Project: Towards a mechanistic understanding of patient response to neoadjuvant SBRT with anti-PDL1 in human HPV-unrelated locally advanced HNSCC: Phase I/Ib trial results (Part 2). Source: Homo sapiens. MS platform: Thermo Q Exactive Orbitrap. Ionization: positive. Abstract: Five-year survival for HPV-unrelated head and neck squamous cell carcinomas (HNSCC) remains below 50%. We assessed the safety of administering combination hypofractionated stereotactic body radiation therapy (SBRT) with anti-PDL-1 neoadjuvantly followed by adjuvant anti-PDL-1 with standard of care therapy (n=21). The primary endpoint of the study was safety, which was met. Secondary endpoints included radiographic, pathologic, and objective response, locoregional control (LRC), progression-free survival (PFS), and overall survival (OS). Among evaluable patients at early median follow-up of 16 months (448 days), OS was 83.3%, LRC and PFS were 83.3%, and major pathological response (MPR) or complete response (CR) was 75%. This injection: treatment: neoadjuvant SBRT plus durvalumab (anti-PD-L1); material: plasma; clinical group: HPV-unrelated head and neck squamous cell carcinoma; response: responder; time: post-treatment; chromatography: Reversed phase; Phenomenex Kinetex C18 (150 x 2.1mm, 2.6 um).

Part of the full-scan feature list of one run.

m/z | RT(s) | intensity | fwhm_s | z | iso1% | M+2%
154.990 | 178 | 1.9e3 | 3 | - | - | -
799.669 | 178 | 1.6e3 | 7 | - | - | -
539.430 | 178 | 6.8e3 | 5 | - | - | -
359.240 | 178 | 4.3e3 | 17 | - | - | -
837.618 | 178 | 3.6e3 | 14 | - | - | -
240.232 | 178 | 2.7e3 | 12 | - | - | -
798.597 | 178 | 2.7e3 | 14 | - | - | -
779.604 | 178 | 2.3e3 | 5 | - | - | -
145.127 | 178 | 2.1e3 | 3 | - | - | -
821.586 | 178 | 1.6e3 | 4 | - | - | -
81.045 | 179 | 9.8e4 | 2 | - | - | -
140.082 | 179 | 5.1e4 | 3 | - | - | -
179.093 | 179 | 2.1e4 | 5 | - | - | -
98.071 | 179 | 1.2e4 | 4 | - | - | -
110.071 | 179 | 6.7e3 | 3 | - | - | -
149.082 | 179 | 6.0e3 | 4 | - | - | -
227.015 | 179 | 2.1e3 | 18 | - | - | -
121.023 | 179 | 1.9e3 | 3 | - | - | -
139.051 | 179 | 1.8e3 | 4 | - | - | -
102.055 | 179 | 1.6e3 | 11 | - | - | -
208.020 | 179 | 1.4e3 | 7 | - | - | -
521.419 | 179 | 2.1e4 | 3 | 1 | 26 | -
561.412 | 179 | 1.8e4 | 3 | 1 | 32 | -
866.540 | 179 | 9.5e3 | 7 | 1 | 55 | -
457.349 | 179 | 5.1e3 | 5 | - | - | -
556.457 | 179 | 4.5e3 | 3 | - | - | -
112.021 | 179 | 3.9e3 | 11 | - | - | -
137.096 | 179 | 2.6e3 | 7 | - | - | -
834.653 | 179 | 2.3e3 | 9 | - | - | -
795.069 | 179 | 2.3e3 | 7 | - | - | -
164.143 | 179 | 2.3e3 | 9 | - | - | -
248.170 | 179 | 2.0e3 | 8 | - | - | -
381.986 | 179 | 2.0e3 | 8 | - | - | -
139.086 | 179 | 1.8e3 | 4 | - | - | -
85.067 | 179 | 1.4e3 | 6 | - | - | -
782.566 | 180 | 6.9e4 | 17 | 1 | 48 | -
808.582 | 180 | 5.8e4 | 11 | 1 | 51 | -
82.945 | 180 | 4.6e4 | 17 | - | - | -
104.107 | 180 | 1.6e4 | 2 | - | - | -
832.582 | 180 | 1.4e4 | 9 | - | - | -
84.057 | 180 | 1.0e4 | 6 | - | - | -
217.104 | 180 | 9.7e3 | 3 | - | - | -
836.614 | 180 | 7.1e3 | 17 | - | - | -
408.368 | 180 | 7.0e3 | 4 | - | - | -
148.993 | 180 | 6.0e3 | 3 | - | - | -
482.360 | 180 | 5.9e3 | 13 | - | - | -
219.976 | 180 | 5.8e3 | 15 | - | - | -
795.573 | 180 | 5.8e3 | 5 | - | - | -
364.342 | 180 | 5.6e3 | 2 | - | - | -
172.976 | 180 | 5.2e3 | 23 | - | - | -
369.297 | 180 | 5.1e3 | 3 | - | - | -
112.519 | 180 | 4.7e3 | 3 | - | - | -
540.446 | 180 | 4.6e3 | 5 | - | - | -
814.625 | 180 | 4.5e3 | 6 | - | - | -
770.601 | 180 | 3.8e3 | 7 | - | - | -
91.504 | 180 | 3.6e3 | 7 | - | - | -
225.196 | 180 | 3.5e3 | 6 | - | - | -
333.334 | 180 | 3.4e3 | 10 | - | - | -
226.951 | 180 | 3.2e3 | 13 | - | - | -
172.152 | 180 | 3.1e3 | 5 | - | - | -
541.447 | 180 | 3.1e3 | 5 | - | - | -
375.214 | 180 | 2.7e3 | 8 | - | - | -
165.925 | 180 | 2.6e3 | 8 | - | - | -
151.097 | 180 | 2.5e3 | 5 | - | - | -
733.612 | 180 | 2.2e3 | 3 | - | - | -
766.537 | 180 | 2.1e3 | 6 | - | - | -
820.621 | 180 | 2.1e3 | 4 | - | - | -
858.597 | 180 | 2.0e3 | 7 | - | - | -
233.913 | 180 | 2.0e3 | 7 | - | - | -
460.278 | 180 | 2.0e3 | 8 | - | - | -
195.157 | 180 | 1.9e3 | 4 | - | - | -
231.251 | 180 | 1.8e3 | 8 | - | - | -
183.020 | 180 | 1.8e3 | 7 | - | - | -
227.154 | 180 | 1.7e3 | 10 | - | - | -
494.323 | 180 | 5.3e4 | 6 | 1 | 28 | -
516.306 | 180 | 2.0e4 | 6 | 1 | 33 | -
840.526 | 180 | 7.3e3 | 9 | 1 | 63 | -
496.420 | 180 | 7.2e3 | 5 | 1 | 31 | -
438.297 | 180 | 5.0e3 | 5 | - | - | -
216.923 | 180 | 4.4e3 | 7 | - | - | -
512.334 | 180 | 3.6e3 | 5 | - | - | -
190.902 | 180 | 3.2e3 | 8 | - | - | -
550.628 | 180 | 3.0e3 | 4 | - | - | -
413.323 | 180 | 3.0e3 | 5 | - | - | -
132.056 | 180 | 2.5e3 | 10 | - | - | -
790.571 | 180 | 2.4e3 | 21 | - | - | -
144.837 | 180 | 2.2e3 | 10 | - | - | -
103.095 | 180 | 2.0e3 | 9 | - | - | -
214.253 | 180 | 1.9e3 | 8 | - | - | -
221.870 | 180 | 1.8e3 | 6 | - | - | -
340.348 | 180 | 1.7e3 | 3 | - | - | -
745.593 | 180 | 1.7e3 | 7 | - | - | -
228.196 | 181 | 1.6e4 | 4 | 1 | 12 | -
452.394 | 181 | 7.5e3 | 5 | - | - | -
763.595 | 181 | 5.6e3 | 9 | - | - | -
771.575 | 181 | 3.3e3 | 6 | - | - | -
464.313 | 181 | 3.0e3 | 4 | - | - | -
908.508 | 181 | 2.5e3 | 7 | - | - | -
184.112 | 181 | 2.5e3 | 9 | - | - | -
757.556 | 181 | 2.4e3 | 6 | - | - | -
214.180 | 181 | 2.1e3 | 15 | - | - | -
144.933 | 181 | 2.0e3 | 3 | - | - | -
706.592 | 181 | 1.9e3 | 7 | - | - | -
836.668 | 181 | 1.7e3 | 6 | - | - | -
468.389 | 181 | 1.7e3 | 5 | - | - | -
244.191 | 182 | 4.0e3 | 9 | - | - | -
178.949 | 182 | 2.6e3 | 23 | - | - | -
784.076 | 182 | 2.1e3 | 4 | - | - | -
252.174 | 182 | 1.7e3 | 3 | - | - | -
469.388 | 182 | 2.5e4 | 3 | 1 | 32 | -
491.370 | 182 | 1.2e4 | 3 | 1 | 28 | -
513.353 | 182 | 5.5e3 | 2 | - | - | -
508.376 | 182 | 2.8e3 | 7 | - | - | -
116.082 | 182 | 2.5e3 | 3 | - | - | -
563.427 | 183 | 1.2e4 | 2 | 1 | 36 | -
584.472 | 183 | 4.0e3 | 4 | - | - | -
187.126 | 183 | 2.9e3 | 18 | - | - | -
299.258 | 183 | 2.8e3 | 2 | - | - | -
389.973 | 183 | 2.1e3 | 7 | - | - | -
754.592 | 183 | 2.0e3 | 8 | - | - | -
810.091 | 184 | 2.1e3 | 6 | - | - | -
825.558 | 184 | 3.3e3 | 11 | - | - | -
783.068 | 184 | 3.2e3 | 6 | - | - | -
185.988 | 184 | 2.0e3 | 9 | - | - | -
206.894 | 184 | 1.9e3 | 11 | - | - | -
135.003 | 184 | 1.6e3 | 3 | - | - | -
296.294 | 184 | 1.4e3 | 3 | - | - | -
80.948 | 185 | 1.5e5 | 17 | - | - | -
81.045 | 185 | 1.0e5 | 3 | 1 | 5 | -
140.082 | 185 | 6.0e4 | 3 | - | - | -
121.974 | 185 | 4.2e4 | 5 | - | - | -
138.906 | 185 | 1.3e4 | 4 | - | - | -
148.993 | 185 | 6.0e3 | 4 | - | - | -
179.933 | 185 | 5.8e3 | 4 | - | - | -
100.039 | 185 | 5.5e3 | 3 | - | - | -
181.930 | 185 | 4.8e3 | 7 | - | - | -
231.928 | 185 | 4.5e3 | 4 | - | - | -
570.355 | 185 | 4.4e3 | 7 | - | - | -
198.862 | 185 | 4.1e3 | 7 | - | - | -
148.935 | 185 | 3.9e3 | 4 | - | - | -
114.074 | 185 | 3.8e3 | 3 | - | - | -
482.324 | 185 | 3.1e3 | 8 | - | - | -
592.337 | 185 | 3.1e3 | 5 | - | - | -
172.956 | 185 | 2.5e3 | 12 | - | - | -
198.017 | 185 | 2.3e3 | 9 | - | - | -
112.063 | 185 | 2.2e3 | 4 | - | - | -
130.533 | 185 | 2.0e3 | 5 | - | - | -
172.103 | 185 | 1.5e3 | 6 | - | - | -
272.258 | 185 | 1.3e3 | 6 | - | - | -
86.060 | 185 | 1.2e3 | 5 | - | - | -
99.055 | 185 | 4.3e4 | 2 | - | - | -
179.093 | 185 | 2.0e4 | 3 | - | - | -
163.098 | 185 | 1.6e4 | 3 | - | - | -
98.071 | 185 | 1.3e4 | 4 | - | - | -
71.060 | 185 | 1.3e4 | 3 | - | - | -
122.071 | 185 | 1.0e4 | 2 | - | - | -
79.990 | 185 | 5.9e3 | 6 | - | - | -
82.065 | 185 | 5.7e3 | 6 | - | - | -
452.394 | 185 | 5.5e3 | 2 | - | - | -
117.066 | 185 | 5.2e3 | 3 | - | - | -
196.865 | 185 | 3.3e3 | 4 | - | - | -
118.050 | 185 | 2.6e3 | 2 | - | - | -
131.082 | 185 | 1.9e3 | 4 | - | - | -
122.924 | 186 | 6.8e3 | 12 | - | - | -
457.350 | 186 | 2.2e3 | 3 | - | - | -
394.353 | 186 | 2.1e3 | 14 | - | - | -
129.066 | 186 | 1.9e3 | 10 | - | - | -
167.093 | 186 | 1.7e3 | 2 | - | - | -
144.935 | 186 | 1.6e3 | 4 | - | - | -
368.425 | 186 | 3.2e3 | 5 | - | - | -
164.143 | 186 | 3.2e3 | 18 | - | - | -
256.263 | 186 | 2.1e3 | 10 | - | - | -
666.603 | 186 | 1.7e3 | 10 | - | - | -
212.201 | 187 | 2.4e3 | 23 | - | - | -
491.370 | 187 | 6.2e3 | 4 | - | - | -
240.232 | 187 | 2.8e3 | 10 | - | - | -
333.334 | 187 | 2.6e3 | 7 | - | - | -
182.154 | 187 | 2.5e3 | 29 | - | - | -
352.357 | 187 | 2.5e3 | 3 | - | - | -
162.127 | 187 | 1.8e3 | 5 | - | - | -
470.392 | 187 | 1.6e3 | 3 | - | - | -
274.273 | 187 | 1.3e3 | 3 | - | - | -
100.076 | 188 | 1.7e4 | 41 | - | - | -
563.428 | 188 | 5.9e3 | 4 | - | - | -
468.419 | 188 | 3.1e3 | 8 | - | - | -
133.033 | 188 | 3.1e3 | 5 | - | - | -
285.334 | 188 | 2.7e3 | 4 | - | - | -
202.159 | 188 | 2.6e3 | 8 | - | - | -
816.586 | 188 | 2.4e3 | 5 | - | - | -
178.159 | 188 | 2.3e3 | 4 | - | - | -
145.127 | 188 | 2.1e3 | 6 | - | - | -
93.057 | 188 | 2.1e3 | 15 | - | - | -
245.099 | 188 | 1.8e3 | 5 | - | - | -
121.974 | 188 | 1.5e4 | 2 | - | - | -
103.095 | 188 | 1.9e3 | 8 | - | - | -
601.486 | 189 | 3.8e3 | 7 | - | - | -
230.139 | 189 | 2.0e3 | 4 | - | - | -
279.158 | 189 | 1.7e3 | 11 | - | - | -
225.138 | 189 | 2.0e3 | 21 | - | - | -
185.007 | 189 | 1.8e3 | 10 | - | - | -
